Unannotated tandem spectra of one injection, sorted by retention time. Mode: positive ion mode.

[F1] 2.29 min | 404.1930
moz = [115.0862,130.0638,132.0818,144.0807,145.0825,159.0904,160.0931,170.0594,187.0831,203.0835,229.1526,230.1298,245.0910,246.0935,258.1266,262.1201,337.2026];
int = [5.0,5.7,14.8,41.6,4.9,100.0,11.7,13.9,11.5,4.7,5.0,8.2,55.0,9.8,5.7,8.2,5.6];

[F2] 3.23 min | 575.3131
moz = [70.0666,72.0829,136.0746,157.0974,159.0906,169.1343,201.1226,212.1387,215.1384,216.1402,229.1209,251.1480,271.1393,273.1352,295.1677,323.1718,326.1620,327.1676,347.1772,355.6916,404.2169,429.2247,457.2299,468.2456,514.2527,515.2542,537.3065,538.3077];
int = [8.1,5.8,5.4,8.9,12.8,6.5,4.9,7.2,100.0,10.6,4.8,4.4,8.1,7.2,5.3,10.9,8.9,4.8,7.0,6.5,4.5,4.8,4.5,5.3,8.8,6.0,11.7,5.5];

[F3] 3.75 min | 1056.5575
moz = [155.0805,186.1223,214.1173,284.1245,285.1228,369.2127,397.2063,398.2095,468.2818,496.2758,497.2403,593.2930,597.3316,610.3214,611.3201,625.3201,626.3273,709.3884,710.3927,712.3553,713.3594,838.4308,839.4280,843.4452,844.4507,845.4504,925.4654,1056.5546];
int = [5.1,5.7,6.2,43.5,6.3,12.9,38.5,9.0,5.4,37.0,8.8,5.7,5.6,19.7,10.7,20.1,7.5,22.5,11.9,9.9,5.3,17.6,6.9,100.0,45.7,10.6,11.0,98.2];

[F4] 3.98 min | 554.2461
moz = [229.1565,494.2273,500.2110,501.2219,518.2222,519.2307,520.2252,525.2333,536.2344,537.2402,538.2305,539.2256,552.2447,554.2452];
int = [1.1,1.8,3.5,1.1,10.3,2.2,0.9,0.8,31.5,9.5,3.6,1.1,1.0,100.0];

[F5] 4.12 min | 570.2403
moz = [130.0491,148.0030,199.1804,343.1651,344.1786,345.1744,383.1512,500.2466,506.2267,534.2266,542.2469,552.2309,553.2365,554.2330,570.2407];
int = [1.1,1.3,0.8,2.4,1.6,1.0,0.8,0.8,1.0,1.3,1.0,11.1,3.1,1.4,100.0];

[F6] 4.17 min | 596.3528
moz = [126.0917,166.0855,180.1020,343.1646,344.1716,345.1799,346.1817,468.2458,469.2548,470.2646,471.2679,472.2691,593.3323,594.3361,596.3514];
int = [3.7,3.9,2.2,21.6,43.0,66.9,10.4,6.8,6.0,100.0,30.8,4.8,13.0,6.6,21.5];

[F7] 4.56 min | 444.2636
moz = [109.1003,131.0849,147.1158,155.0712,159.1159,161.1339,171.1154,199.1487,213.1641,227.1774,229.1966,254.2003,261.1478,263.1643,277.1802,289.1779,325.2530,371.2576,372.2611,373.2616,381.2074,389.2689,390.2730,399.2243,417.2326,427.2127,429.2616,435.2440];
int = [2.8,2.3,4.5,4.4,4.8,2.4,3.6,3.9,6.7,2.7,2.1,2.1,7.8,3.8,2.1,2.5,2.3,100.0,26.3,3.2,2.4,6.3,2.2,5.7,5.8,3.2,3.1,4.5];

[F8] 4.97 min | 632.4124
moz = [119.0861,145.0989,159.1158,161.1335,195.1390,249.1842,337.2556,355.2638,356.2662,373.2730,410.2558,410.7597,419.2626,419.7668,429.2310,430.2321,437.2742,437.7689,446.2812,446.7817,447.2434,448.2459,465.2540,466.2534,483.2631,623.8990,632.4108];
int = [2.7,5.1,8.5,8.2,2.8,2.5,6.4,24.2,13.4,11.6,3.7,3.7,4.1,3.5,12.7,3.2,4.0,3.1,8.2,3.7,47.6,12.3,20.3,6.4,3.1,3.7,100.0];

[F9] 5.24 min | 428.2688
moz = [93.0697,121.0988,133.0986,145.1002,147.1167,149.1303,159.1190,161.1311,199.1466,213.1623,215.1822,245.1530,247.1698,254.1997,261.1902,273.1865,319.2435,337.2521,355.2629,356.2686,373.2742,374.2791,383.2211,393.2127,401.2304,411.2278,412.2268,419.2458];
int = [4.4,6.8,7.1,8.8,7.2,5.6,6.1,6.2,9.4,11.1,6.7,10.7,5.2,4.9,4.9,5.1,5.4,7.2,100.0,26.7,35.6,11.6,4.2,4.6,6.4,8.5,4.6,5.1];

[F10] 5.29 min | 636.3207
moz = [126.0214,145.1015,159.1167,187.1476,197.1333,199.1484,208.0609,209.1323,213.1653,227.1409,227.1805,228.1505,229.1520,241.1604,248.0977,319.2433,320.2492,337.2535,338.2559,345.1414,352.1608,354.1725,368.1860,453.2611,462.2693,463.2699,464.2664,533.2236];
int = [13.2,3.4,4.0,3.7,4.6,4.4,13.4,5.6,6.9,15.7,3.2,4.5,3.6,4.6,4.3,15.2,6.2,49.9,16.3,5.0,4.7,6.5,4.5,4.2,100.0,32.1,7.5,3.6];

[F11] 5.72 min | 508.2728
moz = [121.1003,126.0217,149.1339,151.0743,152.0768,159.1161,165.0950,177.0892,177.1277,191.1085,205.1225,234.0799,383.2555];
int = [4.2,27.8,7.5,100.0,12.3,6.0,5.7,6.4,7.8,18.2,15.0,9.8,5.5];

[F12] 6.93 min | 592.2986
moz = [180.1007,181.1034,299.1392,300.1458,301.1553,302.1557,303.1701,304.1700,442.2320,443.2357,444.2351,460.2407,461.2426,466.2290,592.2984];
int = [46.0,7.3,34.0,5.6,100.0,21.1,28.5,3.7,82.8,20.5,8.0,26.4,4.4,11.4,25.2];

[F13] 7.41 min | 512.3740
moz = [112.0287,121.0339,131.0002,135.1185,149.0117,155.0107,167.0227,193.1165,202.1199,223.0495,230.1353,237.2211,239.1393,293.1784,311.1884,311.2560,312.1930,329.2002,330.2035,341.3053,342.3083,348.2429,348.7435,349.2449,349.7478,367.2162,385.2253,386.2318];
int = [11.4,4.0,8.1,3.6,9.5,4.6,6.8,14.4,3.6,16.4,48.1,6.4,6.1,14.9,72.9,5.5,13.7,40.6,11.2,47.9,9.9,100.0,58.9,15.6,3.4,9.4,12.6,3.8];

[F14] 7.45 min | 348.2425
moz = [81.0699,93.0214,95.0853,97.1037,98.9764,107.0893,109.1021,112.0282,112.9914,121.1011,131.0009,135.1167,149.0111,149.1313,167.0233,219.2101,223.0489,237.2189,259.1173,293.1793,294.1852,311.1898,311.2605,312.1920,313.1893,329.2003,330.2027,331.2087];
int = [4.8,2.9,3.0,2.8,2.1,2.2,3.0,14.9,3.4,2.8,26.5,7.5,26.2,3.2,10.0,3.7,12.7,3.5,2.2,22.0,2.0,100.0,2.5,11.6,2.0,65.0,12.1,2.5];

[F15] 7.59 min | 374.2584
moz = [81.0700,93.0211,93.0723,95.0868,107.0862,109.1003,112.0286,112.9909,121.1007,131.0010,133.1017,149.0116,151.1474,161.1325,163.1479,167.0213,175.1466,197.1208,206.1238,223.0479,245.2227,263.2375,319.1937,320.1992,337.2053,338.2085,355.2168,356.2185];
int = [4.9,3.8,3.5,8.8,4.0,7.4,15.5,3.2,4.1,38.4,5.1,47.6,3.5,4.5,3.5,16.2,4.6,7.0,5.8,9.2,3.5,8.6,20.8,7.6,100.0,21.4,17.7,3.8];

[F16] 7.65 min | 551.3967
moz = [95.0860,109.1014,112.0277,123.1165,131.0012,137.1317,149.0121,167.0225,197.1194,206.1242,223.0478,243.1425,245.2284,263.2365,264.2405,319.1945,320.1979,337.2053,337.2734,338.2083,355.2159,356.2199,374.2581,374.7594,375.2604,375.7629,376.2595,393.2315];
int = [4.8,3.2,2.3,3.3,17.2,2.6,22.2,9.2,34.8,27.8,3.3,14.1,2.2,9.8,2.2,16.4,4.6,76.5,6.8,17.0,9.9,2.6,100.0,52.1,12.6,2.5,2.3,6.6];

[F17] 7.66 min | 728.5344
moz = [197.1196,206.1244,243.1430,319.1941,337.2050,374.2579,374.7596,375.2608,375.7622,376.2558,377.2662,378.2697,393.2318];
int = [7.3,6.3,5.9,2.1,9.1,100.0,50.5,14.0,2.6,2.4,73.1,12.1,2.3];

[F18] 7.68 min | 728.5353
moz = [197.1199,206.1246,243.1429,337.2052,374.2577,374.7595,375.2607,377.2663,378.2699];
int = [6.8,5.7,4.4,6.6,62.4,31.7,7.8,100.0,16.0];

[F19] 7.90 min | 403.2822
moz = [120.0808,121.0835,166.0860,283.2555,293.1732,311.1904,311.3011,329.2011,403.2820];
int = [22.7,3.1,8.2,3.4,6.4,13.1,5.3,14.2,100.0];

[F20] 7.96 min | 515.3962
moz = [109.1014,112.0281,121.0340,131.0019,149.0115,167.0214,212.1362,223.0481,231.1430,233.1384,239.2349,240.1481,295.1928,313.2039,313.2758,314.2062,331.2155,332.2194,349.2253,350.2576,350.7589,351.2609,359.2591,369.2345,387.2420,388.2456,405.2518,513.3489];
int = [3.1,20.8,3.5,9.0,10.9,6.0,3.1,28.7,50.2,2.4,2.3,8.7,9.4,21.8,7.8,3.6,48.2,8.6,4.4,100.0,45.9,9.8,3.2,3.3,32.0,7.4,13.3,2.7];

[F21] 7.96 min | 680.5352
moz = [231.1428,350.2578,350.7600,351.2601,353.2663,354.2693];
int = [5.0,27.3,12.2,3.3,100.0,14.3];

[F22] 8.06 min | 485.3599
moz = [321.2765,322.2803,323.2798,483.3442,483.3789,485.3601];
int = [56.2,18.7,2.2,3.4,2.9,100.0];

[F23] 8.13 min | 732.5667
moz = [244.1503,376.2735,376.7753,377.2766,379.2820,380.2854];
int = [3.0,25.0,12.7,3.7,100.0,16.2];

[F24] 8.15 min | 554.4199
moz = [95.0854,112.0283,121.0329,121.0996,131.0018,149.0121,167.0183,207.1317,216.1411,223.0476,244.1504,245.1549,253.1566,265.2522,321.2114,322.2162,339.2218,339.2891,340.2228,340.2923,357.2317,376.2744,376.7751,377.2744,377.7782,395.2493,413.2548,551.6389];
int = [2.8,13.2,3.1,3.5,7.5,11.7,3.6,11.2,3.6,12.8,38.0,3.0,5.2,7.5,10.7,3.0,62.2,8.0,11.7,3.2,17.2,100.0,50.9,16.5,4.1,5.8,8.8,4.8];

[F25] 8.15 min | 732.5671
moz = [244.1506,376.2731,376.3190,376.7756,377.2766,379.2820,380.2855];
int = [2.9,16.4,3.2,7.4,3.2,100.0,16.6];

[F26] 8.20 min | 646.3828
moz = [161.0595,162.0629,175.1118,177.0913,205.0859,217.1220,218.1256,261.1482,262.1520,269.1529,325.2164,326.2198,327.2238,367.2274,391.2279];
int = [19.1,2.5,6.1,5.1,3.3,100.0,14.9,53.3,7.7,3.4,98.9,20.9,2.7,5.7,2.9];

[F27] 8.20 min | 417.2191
moz = [98.9744,116.9865,175.1118,325.2170,326.2190,327.2256,399.1881];
int = [4.0,2.9,2.7,100.0,23.4,3.0,2.5];

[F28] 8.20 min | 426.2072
moz = [309.1872,325.2166,326.2182,327.2214,338.0979,339.0976,340.0965,342.0419,342.0952,358.0734,395.1572,397.1338];
int = [2.2,100.0,20.7,2.9,8.6,2.9,5.4,2.3,3.0,3.4,2.1,2.3];

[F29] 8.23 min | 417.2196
moz = [134.9966,325.2165,326.2188];
int = [4.0,100.0,25.6];

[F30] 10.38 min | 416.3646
moz = [123.0803,135.0795,150.0672,151.0749,152.0795,164.0816,177.0896,191.1064,192.1107,205.1230,416.3663];
int = [3.9,2.8,17.9,100.0,13.9,2.5,9.0,21.6,2.6,3.7,27.6];

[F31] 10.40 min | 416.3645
moz = [123.0798,150.0670,151.0751,152.0796,153.0828,163.0774,177.0906,191.1066,205.1223,416.3661];
int = [3.8,16.5,100.0,14.8,2.3,3.0,8.6,19.4,3.4,19.2];

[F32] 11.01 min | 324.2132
moz = [115.9645,116.9714,130.9966,133.9761,140.9862,142.9973,148.9603,189.0015,192.8705,210.8837,212.8784,215.8901,220.8680,228.8933,230.8661,233.9005,234.9020,235.8966,238.8781,243.8827,246.9044,251.9109,256.8874,259.8999,261.8959,262.8945,263.8869,279.9055];
int = [24.5,32.0,6.8,10.4,7.2,10.2,30.5,10.7,13.2,34.2,8.3,34.7,27.1,46.5,19.2,100.0,12.3,12.7,46.7,36.3,7.6,48.4,36.8,9.6,50.5,8.2,7.4,17.3];

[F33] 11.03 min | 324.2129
moz = [115.9640,116.9705,129.9944,131.0003,133.9742,148.9623,158.9586,167.0342,189.0044,192.8716,210.8840,211.8856,215.8872,220.8693,222.8615,228.8937,230.8706,233.9002,234.9028,235.8942,238.8768,243.8866,246.9062,249.8574,251.9097,256.8909,261.8946,279.9066];
int = [20.2,24.6,7.3,7.0,16.7,20.5,6.6,7.3,11.3,23.2,34.8,9.1,35.1,32.8,6.5,38.5,20.5,100.0,13.3,16.4,40.5,26.3,13.6,6.8,35.5,32.2,45.6,17.2];

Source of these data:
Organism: Mus musculus
Mass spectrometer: impact
Preparation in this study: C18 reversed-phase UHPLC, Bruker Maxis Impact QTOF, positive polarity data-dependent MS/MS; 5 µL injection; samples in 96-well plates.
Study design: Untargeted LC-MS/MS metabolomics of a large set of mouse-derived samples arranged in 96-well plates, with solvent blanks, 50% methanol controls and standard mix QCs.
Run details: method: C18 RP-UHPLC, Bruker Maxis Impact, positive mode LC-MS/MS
